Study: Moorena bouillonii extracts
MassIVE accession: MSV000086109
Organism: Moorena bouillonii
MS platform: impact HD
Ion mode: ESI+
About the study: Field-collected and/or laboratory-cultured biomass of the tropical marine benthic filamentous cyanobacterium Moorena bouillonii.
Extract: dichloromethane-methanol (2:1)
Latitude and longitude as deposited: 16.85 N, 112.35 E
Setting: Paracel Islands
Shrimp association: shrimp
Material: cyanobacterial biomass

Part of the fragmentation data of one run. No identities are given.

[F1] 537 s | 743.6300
Peak	peak_mz	Abundance
1	86.0650	17
2	211.0789	16
3	317.2096	38
4	360.2439	120
5	361.2432	22
6	388.2758	21
7	451.3477	62
8	452.3494	16
9	473.3349	66
10	474.3295	20
11	630.5419	88
12	631.5421	27
13	740.5904	30
14	740.6602	42
15	740.7289	204
16	741.6157	323
17	741.7327	125
18	743.6297	1000

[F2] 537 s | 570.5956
Peak	peak_mz	Abundance
1	123.0146	38
2	137.0341	13
3	181.0674	23
4	195.0808	13
5	197.0619	21
6	283.1008	12
7	437.1971	13
8	500.5208	21
9	502.4916	18
10	567.3201	13
11	567.4937	15
12	568.3021	14
13	568.3942	15
14	568.4977	14
15	568.5737	45
16	570.5957	1000

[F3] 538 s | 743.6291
Peak	peak_mz	Abundance
1	209.0613	18
2	223.0830	16
3	317.2078	28
4	360.2425	108
5	361.2481	29
6	451.3492	27
7	473.3357	73
8	474.3372	17
9	628.5342	24
10	630.5437	95
11	631.5583	27
12	657.5775	18
13	674.5447	15
14	740.5951	31
15	740.7286	180
16	741.6121	233
17	741.7280	98
18	743.6309	1000

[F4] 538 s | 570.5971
Peak	peak_mz	Abundance
1	123.0155	28
2	135.0523	15
3	137.0339	18
4	181.0648	21
5	183.0434	14
6	193.0656	22
7	197.0583	16
8	211.0754	17
9	237.0927	23
10	249.0969	14
11	367.1631	14
12	500.5338	21
13	502.4978	27
14	567.2717	13
15	568.5143	19
16	568.5837	35
17	570.5971	1000

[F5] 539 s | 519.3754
Peak	peak_mz	Abundance
1	193.0665	66
2	209.0977	83
3	237.1314	681
4	238.1355	88
5	291.1517	60
6	349.1941	55
7	350.2229	304
8	351.2315	43
9	398.2767	300
10	399.2802	139
11	400.2713	129
12	434.2540	44
13	436.2526	65
14	480.2669	44
15	516.5266	50
16	517.3753	125
17	517.4543	56
18	519.3755	1000

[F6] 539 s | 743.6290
Peak	peak_mz	Abundance
1	222.1298	28
2	317.2117	37
3	318.2144	14
4	360.2438	186
5	361.2419	35
6	461.3996	21
7	473.3318	67
8	474.3344	23
9	628.5292	26
10	630.5435	124
11	631.5508	55
12	632.5491	15
13	740.5740	25
14	740.7291	128
15	741.4926	16
16	741.6149	176
17	741.7308	119
18	743.6302	1000

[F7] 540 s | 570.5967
Peak	peak_mz	Abundance
1	123.0157	18
2	181.0656	18
3	209.0662	12
4	237.0952	22
5	267.2304	16
6	339.1277	13
7	451.3573	18
8	500.5133	23
9	502.4957	33
10	567.2703	18
11	567.6285	14
12	568.4963	15
13	568.5759	85
14	570.5960	1000

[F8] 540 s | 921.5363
Peak	peak_mz	Abundance
1	583.2151	72
2	584.2104	44
3	585.2085	57
4	593.1974	75
5	595.2003	46
6	625.2236	1000
7	626.2269	401
8	627.2192	371
9	628.2231	72
10	642.2219	158
11	643.2310	580
12	644.2337	263
13	645.2307	371
14	646.2322	89
15	903.5239	104
16	904.5331	82
17	905.5199	46
18	921.5280	183

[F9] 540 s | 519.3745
Peak	peak_mz	Abundance
1	177.0684	64
2	197.0584	77
3	209.0954	76
4	237.1303	1000
5	238.1332	124
6	350.2222	443
7	351.2248	103
8	362.3042	74
9	398.2735	426
10	399.2821	163
11	400.2716	287
12	401.2735	96
13	434.2522	84
14	435.2530	64
15	436.2509	145
16	516.5244	108
17	517.3595	230
18	519.3759	987

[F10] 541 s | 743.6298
Peak	peak_mz	Abundance
1	137.0349	10
2	209.0658	11
3	222.1266	20
4	317.2076	29
5	360.2432	150
6	361.2517	17
7	388.2867	11
8	473.3345	72
9	474.3337	17
10	574.4872	11
11	628.5302	11
12	630.5453	98
13	631.5452	47
14	632.5649	10
15	740.7273	100
16	741.6144	85
17	741.7314	72
18	743.6291	1000

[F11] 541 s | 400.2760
Peak	peak_mz	Abundance
1	123.0163	31
2	137.0343	27
3	209.0605	41
4	237.0904	24
5	311.2884	29
6	364.3137	59
7	400.2756	1000

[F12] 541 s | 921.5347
Peak	peak_mz	Abundance
1	537.2119	42
2	582.2012	52
3	583.2077	85
4	593.1921	62
5	611.2153	36
6	625.2221	1000
7	626.2244	417
8	627.2220	532
9	628.2234	128
10	642.2226	147
11	643.2330	819
12	644.2316	366
13	645.2314	260
14	646.2320	85
15	903.5299	102
16	904.5216	52
17	918.7021	49
18	921.5369	221

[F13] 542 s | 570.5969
Peak	peak_mz	Abundance
1	105.0399	15
2	123.0146	25
3	138.0398	31
4	195.0810	15
5	197.0599	22
6	223.0775	13
7	237.0929	15
8	293.1593	15
9	500.5276	13
10	502.4944	22
11	568.3486	19
12	568.5793	71
13	570.5969	1000

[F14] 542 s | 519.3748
Peak	peak_mz	Abundance
1	181.0663	77
2	192.1169	94
3	195.0784	85
4	209.0959	153
5	237.1309	1000
6	238.1330	160
7	350.2229	595
8	351.2321	82
9	362.2950	98
10	398.2756	370
11	399.2757	210
12	400.2763	306
13	434.2547	112
14	436.2629	75
15	480.2878	83
16	517.2630	108
17	517.3715	226
18	519.3732	956

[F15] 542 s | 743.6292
Peak	peak_mz	Abundance
1	204.1184	14
2	222.1287	15
3	317.2111	49
4	318.2131	9
5	360.2437	162
6	361.2466	25
7	388.2817	8
8	461.4034	10
9	473.3335	80
10	474.3333	17
11	630.5446	110
12	631.5485	49
13	632.5506	14
14	740.5903	17
15	740.7297	96
16	741.6149	65
17	741.7331	41
18	743.6292	1000

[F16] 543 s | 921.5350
Peak	peak_mz	Abundance
1	565.1923	66
2	583.2103	122
3	593.1974	83
4	594.1960	40
5	625.2202	1000
6	626.2264	481
7	627.2213	386
8	628.2240	114
9	642.2216	151
10	643.2343	927
11	644.2397	323
12	645.2319	341
13	646.2330	130
14	903.5253	99
15	904.5326	64
16	905.5279	46
17	906.5234	36
18	921.5321	242

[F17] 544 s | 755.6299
Peak	peak_mz	Abundance
1	192.1179	8
2	222.1287	8
3	250.1671	10
4	317.2094	15
5	360.2441	78
6	361.2458	21
7	388.2772	50
8	389.2811	16
9	473.3311	41
10	473.3932	8
11	474.3313	15
12	501.3690	21
13	517.3567	8
14	642.5430	97
15	643.5467	50
16	644.5527	11
17	753.6546	12
18	755.6298	1000

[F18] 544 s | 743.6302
Peak	peak_mz	Abundance
1	222.1306	27
2	317.2121	30
3	318.2123	9
4	360.2420	131
5	361.2488	27
6	388.2729	7
7	473.3291	68
8	474.3340	22
9	574.4802	8
10	630.5425	108
11	631.5477	49
12	632.5532	9
13	740.6074	9
14	740.7274	56
15	741.5265	8
16	741.6131	24
17	741.7310	36
18	743.6299	1000

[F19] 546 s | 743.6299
Peak	peak_mz	Abundance
1	222.1305	28
2	317.2101	37
3	318.2109	6
4	360.2431	158
5	361.2468	32
6	362.2554	7
7	388.2747	12
8	461.3948	7
9	473.3317	65
10	474.3367	17
11	630.5444	136
12	631.5485	50
13	632.5511	11
14	740.7289	44
15	741.6114	27
16	741.7309	44
17	743.6301	1000

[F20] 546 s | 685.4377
Peak	peak_mz	Abundance
1	123.0164	20
2	168.0335	26
3	169.0451	20
4	297.2672	34
5	311.2802	53
6	330.3066	30
7	406.3142	22
8	481.2830	21
9	599.5887	27
10	600.5318	62
11	617.5497	67
12	618.5400	62
13	629.5580	27
14	682.5768	31
15	682.6417	54
16	683.5637	21
17	683.6409	40
18	685.4383	1000

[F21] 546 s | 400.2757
Peak	peak_mz	Abundance
1	123.0135	42
2	197.0608	29
3	283.2530	23
4	364.3165	53
5	398.2903	28
6	400.2753	1000

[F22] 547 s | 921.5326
Peak	peak_mz	Abundance
1	565.1964	35
2	582.2007	39
3	583.2115	93
4	593.2098	64
5	594.1997	37
6	595.1869	37
7	625.2210	1000
8	626.2235	456
9	627.2205	397
10	628.2189	63
11	642.2246	100
12	643.2318	684
13	644.2327	214
14	645.2302	260
15	646.2299	60
16	903.5186	77
17	905.5228	55
18	921.5336	208

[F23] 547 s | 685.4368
Peak	peak_mz	Abundance
1	155.0250	31
2	168.0390	39
3	169.0443	23
4	297.2675	37
5	311.2830	97
6	312.2914	26
7	330.3077	26
8	406.3154	40
9	599.5807	52
10	600.5276	56
11	600.5677	25
12	617.5457	46
13	618.5513	34
14	682.5729	26
15	682.6438	57
16	683.5627	41
17	683.6495	53
18	685.4373	1000

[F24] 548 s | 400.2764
Peak	peak_mz	Abundance
1	123.0154	34
2	135.0541	22
3	137.0362	28
4	267.1043	36
5	311.2867	23
6	364.3113	54
7	398.2587	37
8	400.2754	1000

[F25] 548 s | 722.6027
Peak	peak_mz	Abundance
1	86.0665	32
2	104.0322	59
3	105.0420	83
4	182.1352	43
5	267.2296	44
6	295.2253	88
7	313.2366	45
8	320.2479	39
9	433.3356	36
10	451.3479	219
11	452.3532	45
12	600.5259	49
13	685.4345	367
14	686.4415	128
15	687.4912	46
16	720.6583	38
17	720.6825	43
18	722.6022	1000

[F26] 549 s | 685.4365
Peak	peak_mz	Abundance
1	155.0274	22
2	168.0369	32
3	169.0444	25
4	297.2648	23
5	311.2844	111
6	330.3061	29
7	406.3197	40
8	420.3374	34
9	481.2812	29
10	599.5801	45
11	600.5242	45
12	617.5486	62
13	618.5426	56
14	650.5490	22
15	682.5897	30
16	682.6376	55
17	683.6606	57
18	685.4373	1000

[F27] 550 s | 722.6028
Peak	peak_mz	Abundance
1	104.0328	82
2	105.0416	125
3	132.0762	52
4	170.1310	49
5	182.1345	66
6	200.1449	52
7	267.2296	55
8	295.2284	76
9	313.2404	90
10	320.2496	67
11	451.3482	308
12	452.3527	116
13	495.2619	55
14	600.5233	92
15	685.4390	467
16	686.4420	125
17	687.4901	116
18	722.6028	1000

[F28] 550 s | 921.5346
Peak	peak_mz	Abundance
1	565.1982	64
2	583.2075	84
3	593.1979	69
4	594.1999	48
5	595.1904	42
6	625.2222	1000
7	626.2255	472
8	627.2206	471
9	628.2192	122
10	642.2275	178
11	643.2311	853
12	644.2324	343
13	645.2321	277
14	646.2391	73
15	903.5223	103
16	904.5257	76
17	905.5186	39
18	921.5327	250

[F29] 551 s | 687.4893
Peak	peak_mz	Abundance
1	123.0141	20
2	155.0272	35
3	169.0456	23
4	224.1027	19
5	330.3031	31
6	352.2709	20
7	378.2834	20
8	406.3178	61
9	599.5800	33
10	600.5271	37
11	601.5314	25
12	617.5476	29
13	618.5460	43
14	684.6661	128
15	685.4368	790
16	685.5656	22
17	685.6682	73
18	687.4890	1000

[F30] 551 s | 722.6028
Peak	peak_mz	Abundance
1	104.0338	55
2	105.0404	101
3	132.0760	56
4	170.1345	58
5	182.1334	69
6	267.2307	75
7	295.2260	96
8	313.2399	95
9	320.2459	51
10	338.2589	52
11	451.3485	324
12	452.3521	100
13	600.5242	54
14	685.4373	414
15	686.4452	120
16	687.4933	63
17	719.6841	52
18	722.6014	1000
